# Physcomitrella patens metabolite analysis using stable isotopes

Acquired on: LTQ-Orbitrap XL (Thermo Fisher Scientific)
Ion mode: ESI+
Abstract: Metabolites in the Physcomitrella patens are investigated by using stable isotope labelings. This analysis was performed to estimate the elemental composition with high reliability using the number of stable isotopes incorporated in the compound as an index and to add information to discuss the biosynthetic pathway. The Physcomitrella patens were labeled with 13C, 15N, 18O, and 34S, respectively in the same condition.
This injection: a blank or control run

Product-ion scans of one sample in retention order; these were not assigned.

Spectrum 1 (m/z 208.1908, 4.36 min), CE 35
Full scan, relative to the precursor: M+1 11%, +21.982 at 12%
m/z: 150.996; 152.173; 162.053; 166.927; 172.861; 180.089; 184.936; 187.152; 189.945; 193.066
height: 18; 19; 10; 100; 6; 12; 25; 5; 33; 15

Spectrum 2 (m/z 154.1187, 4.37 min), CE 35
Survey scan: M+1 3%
m/z: 71.106; 96.096; 109.936; 110.927; 112.149; 112.983; 113.985; 133.863; 136.017; 137.120
height: 12; 18; 100; 19; 43; 75; 14; 17; 94; 8

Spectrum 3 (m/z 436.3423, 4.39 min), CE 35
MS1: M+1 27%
m/z: 149.060; 390.447; 391.124
height: 2; 28; 100

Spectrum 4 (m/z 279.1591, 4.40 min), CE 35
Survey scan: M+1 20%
m/z: 149.037; 167.040; 193.098; 201.141; 204.997; 233.123; 237.919; 251.020; 261.104; 263.050
height: 24; 14; 5; 19; 100; 3; 33; 4; 17; 5

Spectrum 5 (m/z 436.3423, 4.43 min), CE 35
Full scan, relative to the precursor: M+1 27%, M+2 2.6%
m/z: 390.949
height: 100

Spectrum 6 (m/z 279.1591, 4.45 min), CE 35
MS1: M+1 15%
m/z: 149.112; 166.971; 193.117; 201.174; 204.861; 235.251; 237.281; 237.937; 243.227; 260.938
height: 29; 11; 5; 16; 100; 4; 5; 29; 4; 15

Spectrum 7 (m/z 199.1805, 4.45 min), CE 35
m/z: 71.963; 74.053; 100.060; 127.007; 153.013; 154.938; 157.909; 163.137; 171.059; 180.982
height: 4; 77; 36; 3; 7; 3; 100; 8; 4; 34

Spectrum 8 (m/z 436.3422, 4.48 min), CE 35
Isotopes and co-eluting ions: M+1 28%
m/z: 390.966
height: 100

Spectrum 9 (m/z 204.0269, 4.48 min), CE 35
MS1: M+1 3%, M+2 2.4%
m/z: 159.986; 163.092; 180.984; 186.186; 187.130
height: 3; 100; 30; 2; 3

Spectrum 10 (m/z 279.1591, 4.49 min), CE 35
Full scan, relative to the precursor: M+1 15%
m/z: 149.121; 167.023; 193.074; 201.121; 204.851; 237.041; 237.963; 243.202; 260.958; 262.908
height: 26; 13; 4; 13; 100; 4; 31; 4; 10; 4

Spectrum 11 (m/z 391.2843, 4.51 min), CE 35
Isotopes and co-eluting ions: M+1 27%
m/z: 149.085; 150.085; 167.036; 278.909; 279.956; 371.806; 373.079
height: 100; 4; 20; 43; 3; 2; 4

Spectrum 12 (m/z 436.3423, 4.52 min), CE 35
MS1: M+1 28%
m/z: 390.968
height: 100

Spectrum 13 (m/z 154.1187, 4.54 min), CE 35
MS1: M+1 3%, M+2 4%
m/z: 94.052; 98.111; 107.949; 109.099; 110.089; 113.979; 125.091; 126.156; 134.117; 136.019
height: 4; 9; 4; 5; 64; 9; 7; 17; 4; 100

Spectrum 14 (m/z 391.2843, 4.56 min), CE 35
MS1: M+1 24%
m/z: 149.059; 150.155; 167.019; 259.288; 278.944; 327.868; 349.091; 349.989; 373.218
height: 100; 5; 23; 3; 42; 3; 2; 2; 3

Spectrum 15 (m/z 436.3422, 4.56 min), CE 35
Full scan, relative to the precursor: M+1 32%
m/z: 390.422; 391.055
height: 24; 100

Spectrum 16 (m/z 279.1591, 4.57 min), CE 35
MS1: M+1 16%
m/z: 149.080; 167.001; 201.205; 202.241; 204.133; 205.004; 233.096; 235.004; 237.816; 261.061
height: 19; 9; 10; 3; 7; 100; 4; 5; 39; 13

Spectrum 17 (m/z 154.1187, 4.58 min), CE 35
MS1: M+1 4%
m/z: 71.102; 96.120; 110.079; 111.919; 113.063; 114.048; 126.082; 135.979; 137.107; 142.869
height: 24; 20; 100; 16; 86; 12; 27; 99; 15; 12

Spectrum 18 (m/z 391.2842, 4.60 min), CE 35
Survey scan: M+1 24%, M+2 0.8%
m/z: 149.013; 150.167; 167.009; 259.863; 278.916; 279.971; 345.360; 349.886; 373.097
height: 100; 4; 17; 6; 38; 3; 3; 2; 2

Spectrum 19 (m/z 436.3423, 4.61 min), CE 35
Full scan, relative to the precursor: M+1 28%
m/z: 390.421; 391.048
height: 22; 100

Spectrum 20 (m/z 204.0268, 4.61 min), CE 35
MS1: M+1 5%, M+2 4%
m/z: 162.995; 180.998; 187.042
height: 100; 27; 5

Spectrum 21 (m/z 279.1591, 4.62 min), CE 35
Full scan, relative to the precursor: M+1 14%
m/z: 149.006; 167.049; 193.087; 201.066; 204.897; 219.145; 221.101; 222.920; 237.994; 260.947
height: 25; 6; 5; 15; 100; 3; 4; 3; 32; 13

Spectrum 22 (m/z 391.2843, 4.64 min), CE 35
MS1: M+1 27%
m/z: 149.022; 150.077; 167.102; 259.731; 279.030; 279.972; 345.253; 347.060; 349.878; 373.025
height: 100; 4; 23; 9; 32; 2; 3; 2; 4; 4

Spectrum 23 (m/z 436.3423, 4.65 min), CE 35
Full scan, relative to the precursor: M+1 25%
m/z: 390.956
height: 100

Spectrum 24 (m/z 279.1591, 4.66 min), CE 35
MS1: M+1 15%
m/z: 149.074; 167.029; 193.115; 201.071; 204.891; 221.115; 223.158; 237.880; 260.970; 263.130
height: 26; 11; 3; 18; 100; 5; 4; 35; 19; 4

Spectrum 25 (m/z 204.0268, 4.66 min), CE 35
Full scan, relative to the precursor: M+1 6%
m/z: 160.063; 163.020; 180.972; 186.018; 187.000
height: 3; 100; 27; 3; 5

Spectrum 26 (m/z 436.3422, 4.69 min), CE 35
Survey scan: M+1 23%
m/z: 389.854; 391.060; 417.934
height: 4; 100; 3

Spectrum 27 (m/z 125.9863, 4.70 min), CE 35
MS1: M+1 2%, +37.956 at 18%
m/z: 84.901
height: 100

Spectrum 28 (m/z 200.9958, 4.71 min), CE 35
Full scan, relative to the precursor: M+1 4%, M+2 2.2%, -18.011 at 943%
m/z: 114.016; 155.034; 159.207; 159.940; 178.033; 182.937
height: 3; 31; 11; 100; 3; 35

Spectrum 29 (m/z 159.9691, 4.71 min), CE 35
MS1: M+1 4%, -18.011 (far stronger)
m/z: 97.048; 97.974; 113.904; 116.039; 119.034; 129.913; 131.984; 141.968
height: 2; 11; 2; 100; 6; 4; 5; 72

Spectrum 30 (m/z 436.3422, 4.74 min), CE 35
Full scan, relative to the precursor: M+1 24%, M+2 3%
m/z: 390.288; 391.090
height: 10; 100

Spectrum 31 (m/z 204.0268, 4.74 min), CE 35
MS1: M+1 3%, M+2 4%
m/z: 160.070; 163.027; 180.997; 186.058; 187.002; 192.092
height: 3; 100; 27; 3; 3; 3

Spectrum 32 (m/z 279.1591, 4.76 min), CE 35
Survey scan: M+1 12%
m/z: 149.129; 167.099; 201.106; 204.258; 204.936; 233.010; 235.121; 237.905; 252.196; 261.094
height: 38; 14; 17; 12; 100; 4; 8; 38; 4; 25

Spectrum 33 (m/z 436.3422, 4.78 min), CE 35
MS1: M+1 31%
m/z: 390.954
height: 100

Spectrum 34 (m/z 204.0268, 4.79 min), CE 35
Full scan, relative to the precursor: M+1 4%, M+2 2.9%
m/z: 160.189; 163.029; 181.001; 185.913; 186.988
height: 3; 100; 30; 3; 6

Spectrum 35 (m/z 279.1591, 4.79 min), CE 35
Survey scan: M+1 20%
m/z: 148.976; 167.072; 201.119; 204.916; 221.095; 233.044; 237.959; 255.815; 260.999; 264.197
height: 21; 10; 14; 100; 3; 6; 29; 3; 14; 4

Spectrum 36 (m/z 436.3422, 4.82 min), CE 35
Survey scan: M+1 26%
m/z: 149.011; 390.443; 391.082
height: 3; 22; 100

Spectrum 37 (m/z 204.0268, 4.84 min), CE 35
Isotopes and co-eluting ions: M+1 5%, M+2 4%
m/z: 163.050; 180.996; 186.114; 186.987
height: 100; 29; 3; 4

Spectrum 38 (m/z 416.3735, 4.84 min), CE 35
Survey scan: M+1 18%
m/z: 324.329; 328.339; 369.896; 371.087; 371.899; 374.906; 379.999; 387.827; 398.013; 398.887
height: 7; 14; 21; 100; 7; 15; 5; 6; 13; 9

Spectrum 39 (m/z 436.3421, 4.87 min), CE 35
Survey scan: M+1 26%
m/z: 390.373; 391.014; 418.760
height: 12; 100; 2

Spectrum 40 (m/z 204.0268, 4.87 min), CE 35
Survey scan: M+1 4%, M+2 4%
m/z: 158.153; 160.093; 162.980; 181.031; 187.040
height: 2; 3; 100; 26; 4

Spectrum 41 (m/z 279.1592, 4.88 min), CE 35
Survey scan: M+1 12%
m/z: 149.109; 166.985; 201.080; 204.856; 235.040; 237.121; 237.874; 251.201; 260.982; 263.129
height: 25; 12; 15; 100; 6; 5; 33; 3; 13; 3

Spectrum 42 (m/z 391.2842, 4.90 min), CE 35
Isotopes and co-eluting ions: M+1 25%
m/z: 149.053; 150.107; 166.996; 260.264; 260.894; 278.958; 280.015; 344.861; 373.198
height: 100; 6; 21; 17; 6; 42; 2; 3; 3

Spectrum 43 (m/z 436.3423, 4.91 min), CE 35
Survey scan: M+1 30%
m/z: 279.068; 391.185; 418.166
height: 2; 100; 2

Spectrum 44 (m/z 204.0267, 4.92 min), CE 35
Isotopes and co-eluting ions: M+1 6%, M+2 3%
m/z: 160.068; 163.048; 180.937; 186.023; 186.983
height: 3; 100; 29; 3; 4

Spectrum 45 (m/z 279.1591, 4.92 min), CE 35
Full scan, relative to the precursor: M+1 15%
m/z: 149.016; 167.024; 193.098; 201.115; 205.031; 232.965; 235.054; 237.925; 260.959; 263.921
height: 29; 18; 3; 17; 100; 3; 5; 41; 19; 4

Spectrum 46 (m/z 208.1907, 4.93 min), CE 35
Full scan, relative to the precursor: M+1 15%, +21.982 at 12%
m/z: 138.133; 152.087; 162.068; 166.938; 179.960; 181.113; 184.956; 189.981; 190.953; 193.016
height: 13; 11; 9; 100; 12; 12; 17; 48; 17; 22

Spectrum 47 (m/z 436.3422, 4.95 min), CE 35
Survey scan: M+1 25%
m/z: 390.988
height: 100

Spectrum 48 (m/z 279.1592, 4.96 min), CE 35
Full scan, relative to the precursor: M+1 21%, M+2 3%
m/z: 149.068; 167.108; 193.068; 201.097; 204.919; 219.040; 221.167; 235.012; 237.802; 260.933
height: 32; 13; 3; 10; 100; 2; 3; 7; 39; 19

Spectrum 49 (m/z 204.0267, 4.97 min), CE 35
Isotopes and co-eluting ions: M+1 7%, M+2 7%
m/z: 163.030; 180.949; 186.215; 187.038
height: 100; 23; 5; 5

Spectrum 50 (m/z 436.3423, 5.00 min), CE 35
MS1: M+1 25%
m/z: 148.943; 391.170; 417.778
height: 3; 100; 2

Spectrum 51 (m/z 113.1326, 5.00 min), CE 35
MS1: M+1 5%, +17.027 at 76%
m/z: 57.066; 69.071; 83.010; 85.094; 95.092; 100.923; 104.005
height: 3; 5; 3; 12; 100; 25; 4

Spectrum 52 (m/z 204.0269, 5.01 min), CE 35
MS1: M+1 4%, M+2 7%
m/z: 163.014; 180.904; 186.993
height: 100; 28; 4

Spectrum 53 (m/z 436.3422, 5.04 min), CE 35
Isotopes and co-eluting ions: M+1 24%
m/z: 390.357; 390.997
height: 9; 100

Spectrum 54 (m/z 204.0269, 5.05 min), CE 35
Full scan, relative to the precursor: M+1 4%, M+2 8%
m/z: 159.969; 163.091; 181.004; 185.856; 186.986
height: 3; 100; 26; 3; 6

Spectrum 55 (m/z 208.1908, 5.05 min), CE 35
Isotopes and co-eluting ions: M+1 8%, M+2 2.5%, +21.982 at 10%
m/z: 138.159; 146.128; 152.030; 163.001; 166.975; 180.104; 185.015; 189.936; 190.823; 193.052
height: 14; 5; 9; 5; 100; 18; 16; 58; 6; 10

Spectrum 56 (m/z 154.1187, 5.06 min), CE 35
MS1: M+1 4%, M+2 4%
m/z: 70.976; 91.115; 92.073; 93.022; 110.043; 113.119; 125.966; 135.953; 137.070; 142.117
height: 19; 6; 6; 6; 48; 52; 20; 100; 6; 12

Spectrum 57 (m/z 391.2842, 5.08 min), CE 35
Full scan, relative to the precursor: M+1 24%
m/z: 149.028; 150.086; 166.968; 259.957; 260.713; 278.916; 279.887; 345.026; 371.867; 372.849
height: 100; 4; 22; 5; 10; 39; 3; 3; 3; 3

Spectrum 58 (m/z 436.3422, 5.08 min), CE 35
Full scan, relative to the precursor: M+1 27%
m/z: 390.964
height: 100

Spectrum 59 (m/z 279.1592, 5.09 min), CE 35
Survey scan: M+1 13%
m/z: 149.042; 167.081; 201.140; 204.189; 204.905; 234.769; 237.950; 243.277; 251.271; 261.055
height: 29; 9; 16; 4; 100; 5; 30; 5; 3; 16

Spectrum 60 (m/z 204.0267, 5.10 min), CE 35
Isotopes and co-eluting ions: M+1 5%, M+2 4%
m/z: 145.100; 158.124; 160.089; 162.991; 176.125; 181.035; 185.957; 186.980
height: 2; 3; 3; 100; 3; 28; 2; 6
